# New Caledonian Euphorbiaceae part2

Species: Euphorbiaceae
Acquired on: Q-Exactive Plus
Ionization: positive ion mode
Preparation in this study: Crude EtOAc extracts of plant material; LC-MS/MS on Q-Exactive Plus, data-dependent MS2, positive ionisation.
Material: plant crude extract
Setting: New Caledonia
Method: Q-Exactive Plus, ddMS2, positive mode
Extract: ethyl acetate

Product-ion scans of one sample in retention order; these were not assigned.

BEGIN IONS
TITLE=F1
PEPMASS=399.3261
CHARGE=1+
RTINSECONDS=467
81.0704 484
93.0703 313
95.0860 918
105.0702 327
107.0859 540
109.1015 999
119.0858 363
121.1015 565
133.1013 422
135.1169 410
145.1013 354
147.1168 438
159.1168 398
161.1324 346
END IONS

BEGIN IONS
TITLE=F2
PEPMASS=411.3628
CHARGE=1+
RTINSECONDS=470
69.0705 333
81.0705 598
95.0860 999
107.0859 250
109.1016 464
121.1015 330
123.1170 291
133.1013 159
135.1170 271
137.1326 791
147.1171 155
149.1325 222
173.0962 255
191.1068 258
END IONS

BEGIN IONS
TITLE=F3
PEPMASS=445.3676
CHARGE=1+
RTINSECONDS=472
57.0706 648
69.0705 749
71.0861 640
81.0704 910
83.0860 526
85.1016 487
93.0703 449
95.0859 999
97.1015 453
107.0858 440
109.1015 551
121.1014 479
133.1012 432
135.1168 524
END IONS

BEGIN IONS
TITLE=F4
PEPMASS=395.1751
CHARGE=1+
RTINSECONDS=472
57.0706 38
69.0705 36
81.0704 40
95.0860 46
98.0968 999
99.1001 39
107.0858 32
109.1014 25
121.1013 22
182.1539 157
189.0061 23
311.1171 490
312.1197 54
395.1747 24
END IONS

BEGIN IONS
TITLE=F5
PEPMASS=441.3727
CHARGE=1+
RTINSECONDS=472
81.0704 520
95.0859 974
107.0858 642
109.1015 999
119.0857 358
121.1013 800
123.1169 591
133.1012 387
135.1169 503
137.1323 338
147.1169 482
149.1326 407
161.1322 354
175.1479 772
END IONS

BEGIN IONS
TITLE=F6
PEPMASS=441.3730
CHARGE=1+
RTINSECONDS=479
81.0704 706
95.0860 999
107.0859 514
109.1015 957
121.1014 629
123.1169 449
133.1013 335
135.1169 534
147.1167 313
149.1325 454
161.1326 297
163.1481 366
175.1484 305
189.1636 308
END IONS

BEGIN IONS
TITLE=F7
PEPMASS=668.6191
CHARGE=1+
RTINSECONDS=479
57.0705 50
63.9227 33
69.0706 21
71.0861 34
81.0705 27
83.0861 25
85.1016 24
95.0859 35
97.1016 24
283.2631 999
284.2665 107
311.2943 959
312.2977 116
END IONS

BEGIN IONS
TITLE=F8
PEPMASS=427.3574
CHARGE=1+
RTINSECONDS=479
81.0704 407
85.0652 380
95.0858 999
107.0858 462
109.1014 722
119.0857 277
121.1013 651
123.1169 271
133.1015 265
135.1169 423
137.1323 273
147.1165 338
149.1324 327
177.1636 564
END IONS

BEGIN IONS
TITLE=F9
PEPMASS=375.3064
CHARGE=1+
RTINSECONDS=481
57.0708 164
69.0708 999
83.0864 245
157.1018 203
195.1175 130
197.1332 80
209.1332 194
211.1488 100
223.1488 184
235.1488 202
249.1646 596
250.1720 455
251.1797 333
375.3061 432
END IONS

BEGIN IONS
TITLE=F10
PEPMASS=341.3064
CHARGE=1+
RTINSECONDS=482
55.0552 94
57.0344 300
57.0708 999
67.0552 160
69.0708 159
71.0864 754
81.0707 217
83.0864 155
85.1020 468
95.0863 313
97.1020 127
109.1019 163
123.1174 66
341.3058 89
END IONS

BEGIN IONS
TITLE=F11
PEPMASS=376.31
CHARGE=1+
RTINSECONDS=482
55.0552 80
57.0708 180
69.0708 999
83.0864 242
157.1018 189
195.1176 110
209.1332 154
211.1488 98
223.1488 173
235.1487 169
249.1647 493
250.1712 464
251.1789 313
376.3096 164
END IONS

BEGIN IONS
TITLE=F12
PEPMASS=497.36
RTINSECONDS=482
57.0709 104
81.0709 124
89.0606 231
95.0864 101
105.0709 999
229.1212 271
377.1758 142
378.1871 265
392.2023 183
393.2097 141
437.3457 286
465.3369 95
482.2523 136
497.3632 706
END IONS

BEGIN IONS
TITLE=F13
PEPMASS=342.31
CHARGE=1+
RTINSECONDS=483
55.0553 93
57.0346 279
57.0710 999
58.0743 61
67.0553 141
69.0710 153
71.0866 746
72.0899 60
81.0709 200
83.0866 158
85.1022 440
95.0866 320
97.1022 140
109.1022 158
END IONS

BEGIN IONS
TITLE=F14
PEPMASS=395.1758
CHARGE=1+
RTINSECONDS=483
57.0706 36
69.0706 38
81.0705 36
95.0859 42
98.0968 999
99.1001 38
105.0704 29
109.1015 35
121.1012 30
147.1168 24
182.1540 165
311.1172 498
312.1201 57
395.1737 31
END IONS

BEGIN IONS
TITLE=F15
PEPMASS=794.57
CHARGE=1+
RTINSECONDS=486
96.7751 12
794.5677 999
END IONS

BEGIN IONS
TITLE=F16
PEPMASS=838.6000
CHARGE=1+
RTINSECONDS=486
71.0862 9
81.0705 9
95.0862 12
107.0861 7
109.1020 7
838.5940 999
END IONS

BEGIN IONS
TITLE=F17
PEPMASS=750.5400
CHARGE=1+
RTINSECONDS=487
749.5379 999
750.5414 775
END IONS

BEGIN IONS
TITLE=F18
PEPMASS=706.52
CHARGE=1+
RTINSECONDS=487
705.5125 999
706.5159 894
END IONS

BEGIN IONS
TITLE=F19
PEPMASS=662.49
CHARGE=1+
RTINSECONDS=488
661.4860 999
662.4894 838
END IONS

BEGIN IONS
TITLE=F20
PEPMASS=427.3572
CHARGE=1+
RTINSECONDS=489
81.0704 315
95.0860 999
97.1015 209
107.0859 346
109.1015 835
121.1013 369
123.1170 326
133.1013 204
135.1170 361
137.1326 266
147.1169 323
149.1325 417
175.1484 198
205.1955 362
END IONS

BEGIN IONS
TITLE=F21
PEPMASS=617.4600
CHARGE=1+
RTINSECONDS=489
617.4599 999
END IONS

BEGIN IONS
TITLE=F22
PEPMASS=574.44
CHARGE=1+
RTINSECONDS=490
63.9801 15
574.4370 999
END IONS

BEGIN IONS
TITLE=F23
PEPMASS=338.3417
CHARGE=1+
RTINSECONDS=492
83.0860 40
88.0761 43
102.0917 27
256.2633 999
257.2666 113
338.3414 185
END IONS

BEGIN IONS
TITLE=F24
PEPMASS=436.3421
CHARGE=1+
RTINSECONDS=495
57.0707 113
71.0862 172
149.0234 999
150.0269 60
167.0340 55
199.1110 24
END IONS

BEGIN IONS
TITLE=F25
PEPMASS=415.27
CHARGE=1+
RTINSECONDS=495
57.0706 27
71.0862 26
151.0756 37
171.0052 455
172.0088 251
189.0161 940
190.0195 606
191.0205 128
301.1413 398
302.1444 999
303.1466 164
415.2731 149
END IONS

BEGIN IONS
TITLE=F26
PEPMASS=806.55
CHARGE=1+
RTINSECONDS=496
171.0053 275
172.0089 121
173.0101 38
189.0158 394
190.0192 175
191.0212 59
301.1409 667
302.1443 610
303.1467 275
304.1490 31
413.2663 557
414.2696 999
415.2723 735
416.2745 135
END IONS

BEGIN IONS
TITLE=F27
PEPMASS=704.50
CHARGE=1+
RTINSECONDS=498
419.2253 33
420.2300 11
704.4998 999
END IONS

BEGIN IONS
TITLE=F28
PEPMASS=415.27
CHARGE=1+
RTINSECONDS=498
171.0053 406
172.0083 230
189.0157 915
190.0194 544
191.0212 127
247.1504 33
264.2333 30
301.1412 352
302.1446 999
303.1468 209
336.3746 34
360.1307 44
377.7530 34
415.2716 158
END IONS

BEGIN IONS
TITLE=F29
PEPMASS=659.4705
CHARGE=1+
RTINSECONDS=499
375.1988 31
376.2029 6
659.4705 999
END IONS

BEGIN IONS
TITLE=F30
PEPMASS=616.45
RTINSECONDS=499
57.0706 32
63.9256 19
71.0862 28
105.0339 20
331.1726 31
332.1767 7
616.4478 999
END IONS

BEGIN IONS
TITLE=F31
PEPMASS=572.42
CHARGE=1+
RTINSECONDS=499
287.1463 33
572.4216 999
END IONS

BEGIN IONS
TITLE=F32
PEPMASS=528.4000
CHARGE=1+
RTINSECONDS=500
243.1198 26
528.3954 999
END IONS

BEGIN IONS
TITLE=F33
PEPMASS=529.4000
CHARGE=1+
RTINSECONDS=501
243.1212 8
244.1238 10
529.4042 999
END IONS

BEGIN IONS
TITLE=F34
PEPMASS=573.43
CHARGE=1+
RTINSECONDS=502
81.0703 9
95.0859 8
287.1475 12
573.4313 999
END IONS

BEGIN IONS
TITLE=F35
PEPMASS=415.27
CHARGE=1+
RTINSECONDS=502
57.0705 107
71.0858 50
81.0704 41
95.0859 40
171.0055 376
172.0086 212
189.0158 999
190.0194 432
191.0207 70
191.1068 54
301.1409 381
302.1446 896
303.1467 180
415.2708 145
END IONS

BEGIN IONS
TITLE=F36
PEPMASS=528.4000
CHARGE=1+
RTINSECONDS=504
89.0602 10
243.1194 25
528.3954 999
END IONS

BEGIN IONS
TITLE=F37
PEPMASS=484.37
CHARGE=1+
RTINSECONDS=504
81.0703 11
89.0601 12
95.0859 18
107.0858 11
109.1017 17
133.1015 10
135.1170 10
199.0946 15
219.1741 16
484.3691 999
END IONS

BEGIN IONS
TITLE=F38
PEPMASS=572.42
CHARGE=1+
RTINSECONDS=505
65.9287 11
89.0602 11
287.1454 27
572.4210 999
END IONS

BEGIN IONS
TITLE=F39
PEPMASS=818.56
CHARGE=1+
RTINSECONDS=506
89.0600 33
171.0051 90
185.0209 251
189.0164 156
203.0314 197
204.0352 24
301.1411 358
302.1454 107
315.1562 655
316.1609 176
413.2670 419
414.2703 181
427.2817 999
428.2849 380
END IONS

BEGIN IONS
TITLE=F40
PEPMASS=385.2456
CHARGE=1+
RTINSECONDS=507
57.0706 35
71.0861 39
102.0124 378
118.9733 56
160.9950 763
273.1200 999
274.1225 85
385.2447 318
END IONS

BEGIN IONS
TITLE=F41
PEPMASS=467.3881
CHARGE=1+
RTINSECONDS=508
69.0705 381
81.0703 553
95.0859 999
107.0857 466
109.1014 864
119.0857 410
121.1014 434
123.1169 623
133.1012 421
135.1169 700
147.1168 427
161.1326 411
229.1945 459
269.2264 368
END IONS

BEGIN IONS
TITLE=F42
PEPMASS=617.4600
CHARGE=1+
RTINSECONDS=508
81.0705 12
95.0860 11
335.2195 19
617.4588 999
END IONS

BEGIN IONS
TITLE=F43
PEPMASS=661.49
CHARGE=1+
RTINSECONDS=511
57.0706 12
81.0702 6
89.0601 15
133.0864 6
349.1987 13
661.4846 999
END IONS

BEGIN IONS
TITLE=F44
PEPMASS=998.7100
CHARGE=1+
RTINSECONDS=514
93.0705 5
998.7036 999
END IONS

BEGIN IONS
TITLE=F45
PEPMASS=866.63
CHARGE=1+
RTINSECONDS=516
865.6214 955
866.6249 999
END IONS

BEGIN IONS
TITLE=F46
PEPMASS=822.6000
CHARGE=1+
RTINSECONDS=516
821.5955 999
822.5989 974
END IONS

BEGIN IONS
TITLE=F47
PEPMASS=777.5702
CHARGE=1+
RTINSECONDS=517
777.5695 999
END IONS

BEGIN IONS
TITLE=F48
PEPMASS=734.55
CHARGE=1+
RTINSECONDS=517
64.1317 19
734.5466 999
END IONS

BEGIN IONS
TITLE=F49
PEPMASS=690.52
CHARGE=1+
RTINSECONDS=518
689.5173 999
690.5204 787
END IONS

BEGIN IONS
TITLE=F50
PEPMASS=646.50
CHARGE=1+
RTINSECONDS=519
333.2047 8
646.4943 999
END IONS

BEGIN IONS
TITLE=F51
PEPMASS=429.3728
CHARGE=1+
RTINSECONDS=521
57.0706 493
69.0705 566
71.0861 529
81.0704 999
85.1017 380
95.0860 926
97.1016 389
109.1015 515
159.1169 453
165.0911 406
175.1118 690
311.2942 491
411.3620 614
429.3731 614
END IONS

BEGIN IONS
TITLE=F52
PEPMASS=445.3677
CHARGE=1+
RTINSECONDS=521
57.0706 551
69.0705 785
71.0861 346
81.0704 458
83.0861 659
93.0704 245
95.0860 502
97.1016 396
107.0858 274
109.1016 283
111.1171 248
139.0754 999
165.0545 274
165.0908 271
END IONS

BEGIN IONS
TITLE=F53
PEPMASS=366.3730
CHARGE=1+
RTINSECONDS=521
55.0550 20
83.0861 37
88.0762 42
102.0918 26
284.2947 999
285.2980 128
366.3731 168
END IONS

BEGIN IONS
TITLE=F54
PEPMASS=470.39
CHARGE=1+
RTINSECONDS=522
469.3861 999
470.3897 798
END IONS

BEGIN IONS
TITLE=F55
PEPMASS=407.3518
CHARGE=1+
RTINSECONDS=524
57.0706 236
64.0041 164
69.0705 254
71.0861 200
81.0704 251
83.0860 242
95.0860 303
97.1016 175
99.0444 969
109.1015 154
111.1171 110
123.1170 113
125.0599 999
141.0547 129
END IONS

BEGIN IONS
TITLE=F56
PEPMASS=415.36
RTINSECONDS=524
57.0706 93
69.0705 36
71.0861 63
83.0860 30
85.1016 35
95.0859 32
135.0804 47
151.0753 999
152.0786 56
165.0909 48
177.0909 266
191.1066 359
192.1098 30
205.1223 131
END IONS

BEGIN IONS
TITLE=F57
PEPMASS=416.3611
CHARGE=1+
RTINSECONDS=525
57.0706 84
69.0705 37
71.0862 64
85.1017 31
135.0807 48
150.0677 36
151.0755 999
152.0787 136
165.0911 39
177.0911 239
178.0945 44
191.1068 333
192.1101 64
205.1224 112
END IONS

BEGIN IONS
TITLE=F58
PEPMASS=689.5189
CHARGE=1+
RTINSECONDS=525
169.1202 21
171.0054 78
189.0160 107
299.1258 101
300.1290 16
301.1409 167
302.1447 15
317.1364 47
411.2506 288
412.2545 50
429.2611 133
430.2632 24
577.2786 26
689.5172 999
END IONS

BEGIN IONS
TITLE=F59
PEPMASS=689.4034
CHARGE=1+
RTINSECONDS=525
89.0602 58
169.1199 87
171.0052 284
189.0159 443
299.1254 372
301.1410 627
302.1446 69
317.1358 183
411.2506 999
412.2543 141
429.2609 486
430.2657 60
577.2789 106
689.4126 144
END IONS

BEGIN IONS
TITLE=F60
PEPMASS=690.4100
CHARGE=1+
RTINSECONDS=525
169.1207 106
171.0052 300
189.0159 469
299.1254 378
300.1302 84
301.1411 678
302.1449 137
317.1371 150
411.2505 999
412.2538 389
429.2618 386
430.2657 156
577.2739 51
690.4183 70
END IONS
